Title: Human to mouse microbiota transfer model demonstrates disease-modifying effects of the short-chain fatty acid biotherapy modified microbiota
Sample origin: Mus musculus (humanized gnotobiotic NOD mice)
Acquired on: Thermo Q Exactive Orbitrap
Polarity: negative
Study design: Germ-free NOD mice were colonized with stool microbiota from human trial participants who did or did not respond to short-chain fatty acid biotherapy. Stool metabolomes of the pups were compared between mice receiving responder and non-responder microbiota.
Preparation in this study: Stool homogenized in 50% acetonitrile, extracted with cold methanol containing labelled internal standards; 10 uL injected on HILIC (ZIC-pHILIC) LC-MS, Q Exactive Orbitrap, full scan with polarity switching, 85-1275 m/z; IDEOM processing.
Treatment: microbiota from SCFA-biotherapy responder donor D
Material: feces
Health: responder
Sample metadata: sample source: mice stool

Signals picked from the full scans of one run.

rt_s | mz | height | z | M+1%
1021 | 360.1346 | 3.8e5 | - | -
1022 | 488.3083 | 3.8e5 | - | -
1022 | 635.2028 | 3.4e5 | - | -
1023 | 263.1146 | 6.9e5 | 1 | 16
1023 | 397.2087 | 5.9e5 | 1 | 21
1023 | 489.3025 | 4.8e5 | - | -
1023 | 233.1141 | 4.4e5 | - | -
1024 | 343.0891 | 4.7e5 | 1 | 19
1024 | 665.2140 | 2.0e6 | - | -
1024 | 355.1031 | 1.5e6 | 1 | 17
1024 | 375.1165 | 3.6e5 | - | -
1024 | 740.4940 | 3.4e5 | - | -
1024 | 455.1887 | 3.4e5 | - | -
1026 | 450.2091 | 7.9e5 | - | -
1027 | 347.1208 | 6.9e5 | - | -
1028 | 487.3051 | 1.3e6 | - | -
1028 | 299.1360 | 6.2e5 | - | -
1028 | 339.1285 | 3.9e5 | - | -
1028 | 390.1446 | 3.6e5 | 1 | 23
1029 | 666.2175 | 5.7e5 | - | -
1030 | 389.1674 | 8.8e5 | - | -
1030 | 389.1317 | 4.9e5 | - | -
1031 | 261.0726 | 8.6e5 | 1 | 15
1031 | 291.1561 | 7.8e5 | 1 | 15
1031 | 515.1246 | 5.9e5 | - | -
1032 | 400.1469 | 1.0e6 | 1 | 19
1032 | 322.0777 | 5.8e5 | 1 | 17
1032 | 438.1257 | 5.4e5 | - | -
1032 | 797.2559 | 4.7e5 | - | -
1032 | 405.0706 | 4.3e5 | - | -
1035 | 191.0196 | 6.5e5 | - | -
1035 | 451.1910 | 5.3e5 | 1 | 28
1035 | 333.1414 | 5.1e5 | 1 | 21
1035 | 325.1073 | 6.4e5 | 1 | 13
1036 | 387.0599 | 1.0e6 | - | -
1037 | 380.0769 | 5.0e5 | 1 | 21
1040 | 479.1990 | 7.4e5 | 1 | 21
1040 | 828.2703 | 3.5e5 | - | -
1042 | 276.0723 | 1.1e6 | 1 | 15
1043 | 152.9862 | 8.5e5 | - | -
1043 | 345.1087 | 4.3e5 | - | -
1043 | 959.3091 | 4.2e5 | 1 | 46
1044 | 275.1361 | 1.4e6 | 1 | 11
1044 | 827.2667 | 9.8e5 | - | -
1044 | 226.0355 | 7.6e5 | 1 | 11
1044 | 203.0560 | 3.9e5 | - | -
1044 | 185.5486 | 3.8e5 | - | -
1045 | 179.0560 | 1.1e6 | 1 | 7
1045 | 411.1074 | 4.3e5 | - | -
1046 | 351.0977 | 9.6e5 | 1 | 13
1046 | 398.1926 | 5.3e5 | 1 | 24
1046 | 251.1399 | 3.5e5 | - | -
1047 | 461.1882 | 4.5e5 | - | -
1047 | 372.1046 | 1.2e6 | 1 | 18
1047 | 989.3194 | 6.6e5 | - | -
1048 | 95.9856 | 8.0e5 | - | -
1048 | 235.0360 | 5.1e5 | 1 | 16
1049 | 190.0506 | 4.3e5 | - | -
1049 | 182.9967 | 4.0e5 | - | -
1049 | 328.0788 | 3.7e5 | 1 | 17
1050 | 381.1081 | 2.4e6 | 1 | 16
1052 | 341.1087 | 1.1e6 | - | -
1052 | 198.0406 | 3.4e5 | - | -
1053 | 278.0449 | 5.6e5 | - | -
1055 | 353.0723 | 7.4e5 | - | -
1055 | 335.0615 | 4.1e5 | - | -
1058 | 275.0885 | 8.9e5 | - | -
1059 | 188.0199 | 1.0e6 | - | -
1059 | 241.0593 | 4.1e5 | - | -
1059 | 456.1356 | 9.0e5 | 1 | 22
1059 | 251.0518 | 5.3e5 | - | -
1060 | 258.0616 | 4.5e5 | - | -
1061 | 270.0616 | 5.4e5 | - | -
1062 | 319.1620 | 2.1e6 | 1 | 14
1062 | 233.1141 | 1.5e6 | - | -
1062 | 251.0229 | 9.8e5 | 1 | 9
1062 | 225.0856 | 7.3e5 | 1 | 9
1062 | 333.1413 | 4.3e5 | 1 | 13
1063 | 213.0073 | 9.1e5 | - | -
1065 | 305.0335 | 3.2e6 | 1 | 13
1067 | 389.1672 | 4.6e5 | - | -
1068 | 205.0351 | 1.0e6 | 1 | 7
1069 | 96.9695 | 9.6e5 | - | -
1071 | 262.9937 | 4.8e5 | - | -
1071 | 454.2052 | 2.9e6 | 1 | 22
1071 | 261.0727 | 8.7e5 | - | -
1072 | 358.0892 | 6.7e5 | 1 | 16
1073 | 246.0617 | 2.5e6 | 1 | 11
1073 | 387.0601 | 1.1e6 | - | -
1073 | 405.0706 | 4.9e5 | 1 | 18
1073 | 228.0511 | 4.5e5 | - | -
1073 | 237.0073 | 3.5e5 | - | -
1074 | 305.1466 | 5.9e5 | - | -
1075 | 379.0926 | 7.7e5 | 1 | 11
1077 | 263.0407 | 1.4e6 | 1 | 11
1078 | 152.9862 | 1.9e6 | - | -
1078 | 178.9654 | 6.9e5 | 1 | 7
1078 | 249.0045 | 3.5e5 | 1 | 13
1079 | 262.0566 | 2.5e6 | - | -
1081 | 225.0403 | 4.5e5 | - | -
1083 | 479.1989 | 1.3e6 | - | -
1084 | 231.0509 | 5.2e5 | 1 | 7
1084 | 380.0764 | 8.1e5 | 1 | 17
1089 | 225.0073 | 2.9e6 | 1 | 8
1089 | 189.0879 | 2.3e6 | 1 | 8
1089 | 199.9691 | 5.2e5 | - | -
1090 | 219.0508 | 4.2e5 | - | -
1091 | 243.0178 | 2.3e6 | 1 | 6
1092 | 514.3245 | 6.9e5 | - | -
1092 | 292.0672 | 6.0e5 | 1 | 16
1094 | 381.1080 | 1.2e6 | - | -
1094 | 339.0869 | 4.5e5 | - | -
1098 | 244.1665 | 9.5e5 | - | -
1100 | 96.9599 | 1.7e6 | - | -
1101 | 168.9811 | 2.0e6 | 1 | 4
1102 | 241.0022 | 7.5e5 | 1 | 7
1102 | 471.0850 | 3.8e5 | 2 | 45
1103 | 217.9762 | 1.0e6 | 1 | 8
1103 | 357.1393 | 7.9e5 | 1 | 14
1106 | 189.0403 | 4.1e5 | - | -
1107 | 96.9599 | 2.4e6 | - | -
1107 | 111.0086 | 7.0e5 | - | -
1107 | 297.0643 | 6.7e5 | - | -
1108 | 244.0460 | 1.2e6 | 1 | 11
1112 | 205.0351 | 1.6e6 | 1 | 8
1117 | 419.1303 | 1.2e6 | 1 | 21
1117 | 188.0562 | 7.9e5 | 1 | 8
1117 | 191.0128 | 4.4e5 | - | -
1118 | 358.0890 | 1.1e6 | 1 | 15
1118 | 173.0089 | 1.0e6 | 1 | 9
1118 | 256.0459 | 3.8e5 | - | -
1119 | 268.0460 | 8.8e5 | - | -
1119 | 337.0774 | 6.1e5 | 1 | 16
1119 | 88.9878 | 4.5e5 | - | -
1120 | 281.0323 | 8.3e5 | 1 | 16
1120 | 232.0455 | 5.5e5 | - | -
1120 | 248.0409 | 4.8e5 | - | -
1120 | 305.0626 | 4.2e5 | - | -
1121 | 279.0177 | 1.8e6 | 1 | 11
1121 | 301.0230 | 1.2e6 | 1 | 10
1121 | 182.9966 | 1.1e6 | - | -
1121 | 260.0408 | 1.1e6 | 1 | 11
1121 | 278.0515 | 9.4e5 | 1 | 13
1122 | 222.9915 | 8.1e5 | - | -
1122 | 220.9759 | 7.6e5 | - | -
1122 | 198.9915 | 4.8e5 | - | -
1122 | 136.9399 | 3.7e5 | - | -
1123 | 152.9174 | 1.3e6 | - | -
1125 | 216.9090 | 1.6e6 | - | -
1125 | 98.9557 | 1.4e6 | - | -
1125 | 196.9231 | 1.4e6 | - | -
1125 | 88.9879 | 1.3e6 | - | -
1125 | 158.9343 | 4.5e5 | - | -
1126 | 235.0457 | 8.7e5 | - | -
1126 | 157.0140 | 6.9e5 | - | -
1126 | 234.9916 | 6.1e5 | - | -
1126 | 208.9758 | 4.1e5 | - | -
1126 | 465.1142 | 3.8e5 | 1 | 28
1126 | 354.0824 | 3.8e5 | - | -
1127 | 285.0280 | 5.0e5 | - | -
1128 | 96.9694 | 7.9e5 | - | -
1128 | 147.0297 | 7.3e5 | - | -
1128 | 265.0019 | 3.9e5 | - | -
1128 | 264.0180 | 3.9e5 | - | -
1128 | 313.0682 | 3.8e5 | - | -
1129 | 365.0177 | 4.6e5 | 1 | 17
1129 | 549.2955 | 4.3e5 | 1 | 31
1129 | 180.9422 | 3.9e5 | - | -
1129 | 253.0020 | 3.9e5 | - | -
1130 | 355.0333 | 3.8e5 | - | -
1141 | 591.3061 | 4.6e5 | - | -
1144 | 349.1612 | 9.4e5 | 1 | 16
1144 | 160.9527 | 5.4e5 | - | -
1144 | 138.9529 | 3.8e5 | - | -
1144 | 138.9817 | 3.8e5 | - | -
1145 | 238.9865 | 4.6e5 | - | -
1145 | 317.0510 | 1.5e6 | 1 | 14
1145 | 344.0732 | 1.2e6 | 1 | 17
1145 | 96.9695 | 6.8e5 | - | -
1146 | 208.9759 | 4.4e5 | - | -
1149 | 390.1150 | 7.0e5 | 1 | 20
1152 | 381.1080 | 6.6e5 | 1 | 15
1154 | 210.9916 | 1.7e6 | 1 | 7
1159 | 295.0490 | 5.2e5 | 1 | 12
1159 | 277.0169 | 3.5e5 | 1 | 15
1162 | 261.0072 | 1.7e6 | 1 | 10
1163 | 96.9696 | 6.1e5 | - | -
1166 | 96.9600 | 2.0e6 | - | -
1167 | 254.0127 | 1.5e6 | 1 | 13
1167 | 298.0235 | 7.4e5 | 1 | 9
1167 | 487.1313 | 4.3e5 | - | -
1169 | 317.1464 | 6.4e5 | 1 | 17
1171 | 224.0563 | 3.5e5 | 1 | 13
1173 | 96.9696 | 5.8e5 | - | -
1177 | 168.9811 | 8.2e5 | 1 | 3
1177 | 197.0090 | 4.4e5 | 1 | 7
1178 | 96.9696 | 6.8e5 | - | -
1182 | 302.0516 | 3.0e6 | 1 | 13
1183 | 218.0304 | 4.1e5 | 1 | 7
1190 | 298.0236 | 7.1e5 | 1 | 11
1190 | 237.0074 | 4.5e5 | - | -
1194 | 227.0196 | 7.1e5 | 1 | 11
1198 | 313.1556 | 3.4e5 | 1 | 20
1199 | 96.9696 | 6.2e5 | - | -
1199 | 234.9917 | 5.3e5 | 1 | 8
1205 | 96.9600 | 1.4e6 | - | -
1205 | 208.9760 | 6.0e5 | 1 | 7
1206 | 288.0360 | 3.2e6 | 1 | 12
1206 | 96.9696 | 5.8e5 | - | -
1216 | 265.9973 | 3.8e5 | 1 | 10
1217 | 261.0072 | 1.7e6 | 1 | 11
1221 | 231.9919 | 1.4e6 | 1 | 8
1224 | 424.2295 | 3.2e6 | 1 | 19
1224 | 487.3051 | 1.2e6 | 1 | 27
1224 | 96.9696 | 6.5e5 | - | -
1225 | 362.2292 | 1.0e6 | 1 | 20
1225 | 307.1508 | 6.2e5 | 1 | 15
1225 | 303.1559 | 4.9e5 | 1 | 20
1230 | 334.0349 | 4.8e5 | 1 | 10
1233 | 397.1029 | 8.3e5 | 1 | 15
1240 | 300.1561 | 5.5e5 | - | -
1245 | 514.3241 | 1.2e6 | 1 | 26
1245 | 479.1989 | 4.5e5 | 1 | 25
1246 | 399.2362 | 1.3e6 | 1 | 19
1246 | 96.9696 | 5.9e5 | - | -
1247 | 409.2200 | 5.7e5 | 1 | 23
1248 | 241.0021 | 3.9e5 | - | -
1249 | 713.4731 | 3.8e5 | - | -
1249 | 411.2360 | 3.7e5 | - | -
1250 | 355.2095 | 1.5e6 | 1 | 18
1250 | 245.0123 | 9.9e5 | 1 | 11
1252 | 344.1822 | 1.1e6 | 1 | 16
1252 | 201.1355 | 4.6e5 | 1 | 9
1254 | 96.9696 | 5.9e5 | - | -
1255 | 203.1399 | 9.6e5 | 1 | 12
1256 | 351.2034 | 7.2e5 | 1 | 22
1257 | 429.2464 | 5.7e5 | 1 | 26
1260 | 381.2128 | 4.7e5 | 1 | 19
1263 | 326.1718 | 9.8e5 | - | -
1263 | 467.2233 | 4.3e5 | 1 | 20
1264 | 96.9599 | 1.2e6 | - | -
1264 | 327.2034 | 9.9e5 | 1 | 18
1264 | 427.2304 | 7.3e5 | - | -
1264 | 249.1453 | 5.1e5 | 1 | 10
1264 | 386.1929 | 3.9e5 | 1 | 20
1268 | 96.9599 | 1.2e6 | - | -
1269 | 416.2034 | 4.0e5 | 1 | 23
1279 | 161.0930 | 8.3e5 | 1 | 7
1279 | 330.1668 | 5.5e5 | - | -
1280 | 342.1665 | 1.3e6 | 1 | 17
1281 | 432.1981 | 2.2e6 | 1 | 21
1281 | 435.2089 | 3.6e5 | 1 | 20
1285 | 244.1664 | 5.0e5 | 1 | 13
1286 | 131.0824 | 5.0e5 | 1 | 5
1289 | 287.1359 | 5.7e5 | 1 | 12
1293 | 227.1147 | 5.0e5 | 1 | 10
1306 | 116.9284 | 9.4e5 | - | -
1324 | 183.1249 | 3.8e5 | 1 | 9
1327 | 335.1579 | 4.9e5 | - | -
1329 | 273.1567 | 3.5e5 | 1 | 17
1333 | 219.0661 | 8.3e5 | 1 | 7
1333 | 96.9696 | 7.6e5 | - | -
1333 | 185.0905 | 4.4e5 | 1 | 8
1359 | 96.9696 | 6.0e5 | - | -
1361 | 330.9797 | 6.2e5 | 1 | 12
1362 | 164.9862 | 4.3e5 | 2 | 10
1368 | 96.9600 | 6.5e5 | - | -
1406 | 172.9578 | 5.2e5 | - | -
1407 | 131.0824 | 1.5e6 | 1 | 5
1407 | 195.0861 | 8.0e5 | - | -
1410 | 229.0616 | 5.9e5 | 1 | 8
1412 | 96.9600 | 6.1e5 | - | -
1412 | 183.1124 | 4.2e5 | - | -
1565 | 190.9185 | 3.5e5 | - | -
1573 | 148.9617 | 3.8e5 | - | -
1579 | 134.9611 | 4.9e5 | - | -
1588 | 256.8902 | 3.9e5 | - | -
1588 | 164.9392 | 3.7e5 | - | -
1616 | 156.9430 | 1.6e6 | - | -
1621 | 222.9147 | 6.3e5 | - | -
1624 | 146.9658 | 1.1e6 | - | -
1624 | 167.9315 | 7.2e5 | - | -
1627 | 96.9696 | 1.9e6 | - | -
1627 | 98.9667 | 8.3e5 | - | -
1627 | 111.0198 | 4.9e5 | - | -
1628 | 293.1756 | 2.6e6 | 1 | 18
1628 | 208.9343 | 1.3e6 | - | -
1628 | 236.1051 | 7.9e5 | 1 | 12
1628 | 313.9306 | 6.2e5 | 1 | 17
1628 | 210.9312 | 5.4e5 | - | -
1628 | 166.9835 | 4.6e5 | - | -
1628 | 232.9244 | 4.5e5 | - | -
1628 | 286.9116 | 3.9e5 | - | -
1629 | 256.9190 | 2.7e6 | - | -
1629 | 235.9533 | 2.0e6 | - | -
1629 | 334.8963 | 9.9e5 | 1 | 16
1629 | 171.1388 | 3.6e5 | - | -
1630 | 172.9576 | 1.6e6 | - | -
1630 | 258.9160 | 1.1e6 | - | -
1630 | 98.0246 | 8.3e5 | - | -
1630 | 107.0249 | 6.0e5 | - | -
1630 | 113.0355 | 6.0e5 | - | -
1630 | 125.0355 | 6.0e5 | - | -
1630 | 254.8817 | 5.8e5 | - | -
1630 | 154.9471 | 5.8e5 | - | -
1630 | 252.8838 | 5.4e5 | - | -
1630 | 108.0201 | 4.7e5 | - | -
1630 | 99.0198 | 4.3e5 | - | -
1630 | 121.0293 | 3.9e5 | - | -
1630 | 137.0354 | 3.5e5 | - | -
1631 | 95.9800 | 1.4e6 | - | -
1631 | 92.0253 | 3.7e5 | - | -
1632 | 109.0405 | 1.1e6 | - | -
1632 | 122.0359 | 7.0e5 | 1 | 8
1632 | 97.0405 | 4.0e5 | - | -
1632 | 276.9313 | 3.7e5 | - | -
1632 | 140.0464 | 3.4e5 | - | -
1633 | 136.0514 | 7.0e5 | 1 | 11
1634 | 148.0515 | 4.8e5 | - | -
1635 | 134.0358 | 3.6e5 | - | -
1638 | 132.0565 | 4.8e5 | - | -
1641 | 94.9927 | 4.7e5 | - | -
1643 | 204.3333 | 8.6e5 | 3 | 24
1644 | 307.0038 | 4.3e5 | 2 | 31
1646 | 235.1211 | 2.2e6 | 1 | 16
1646 | 292.1915 | 1.1e6 | 1 | 19
1646 | 220.1465 | 6.1e5 | - | -
1646 | 107.0360 | 5.6e5 | - | -
1646 | 91.0300 | 4.5e5 | - | -
1646 | 145.0516 | 4.3e5 | - | -
1646 | 163.0622 | 3.9e5 | - | -
1646 | 246.1494 | 3.6e5 | - | -
1646 | 150.0671 | 3.4e5 | - | -
1647 | 226.1641 | 1.4e6 | 1 | 11
1647 | 288.1562 | 5.8e5 | - | -
1647 | 276.1965 | 4.4e5 | 1 | 22
1647 | 261.1369 | 3.4e5 | - | -
1648 | 453.3341 | 7.6e5 | - | -
1648 | 233.1543 | 4.0e5 | - | -
1648 | 713.4726 | 3.8e5 | 1 | 60
1649 | 221.1544 | 2.2e6 | 1 | 18
1649 | 489.3025 | 1.1e6 | 1 | 36
1649 | 235.1700 | 1.0e6 | - | -
1649 | 237.1240 | 8.3e5 | 1 | 14
1649 | 473.3102 | 7.0e5 | - | -
1649 | 381.2025 | 5.6e5 | - | -
1650 | 199.1700 | 1.6e6 | - | -
1650 | 761.4763 | 4.4e5 | 1 | 41
1650 | 533.2523 | 3.9e5 | - | -
1650 | 265.1475 | 6.7e5 | 1 | 17
1650 | 96.9695 | 4.8e5 | - | -
1651 | 487.3049 | 3.1e6 | 1 | 31
1651 | 205.1595 | 1.1e6 | 1 | 18
1651 | 531.2543 | 3.8e5 | - | -
1651 | 157.1231 | 3.6e5 | - | -
1652 | 250.1445 | 5.0e5 | 1 | 16
1652 | 495.3224 | 4.0e5 | - | -
1653 | 162.3287 | 5.6e5 | - | -
1654 | 107.0361 | 3.9e5 | - | -
1659 | 96.9599 | 3.7e5 | - | -
1659 | 103.0399 | 3.5e5 | - | -
1691 | 536.2912 | 3.9e5 | - | -
1698 | 535.2881 | 1.4e6 | - | -
1699 | 537.2869 | 5.5e5 | 1 | 28
1702 | 106.0409 | 1.5e6 | - | -
1704 | 741.4997 | 9.8e5 | - | -
1704 | 516.3297 | 6.3e5 | - | -
1717 | 150.0017 | 1.1e6 | 1 | 10
1718 | 204.3333 | 4.9e5 | - | -
1718 | 96.9696 | 3.4e5 | - | -
1759 | 146.9658 | 1.5e6 | - | -
1760 | 109.0406 | 7.3e5 | - | -
1760 | 107.0361 | 4.3e5 | - | -
1760 | 136.0515 | 4.1e5 | - | -
1760 | 132.0566 | 3.9e5 | - | -
1760 | 145.0518 | 3.7e5 | - | -
1760 | 91.0300 | 3.5e5 | - | -
1808 | 107.0361 | 3.6e5 | - | -
1827 | 106.0409 | 1.5e6 | - | -
1865 | 106.0409 | 1.7e6 | 1 | 5
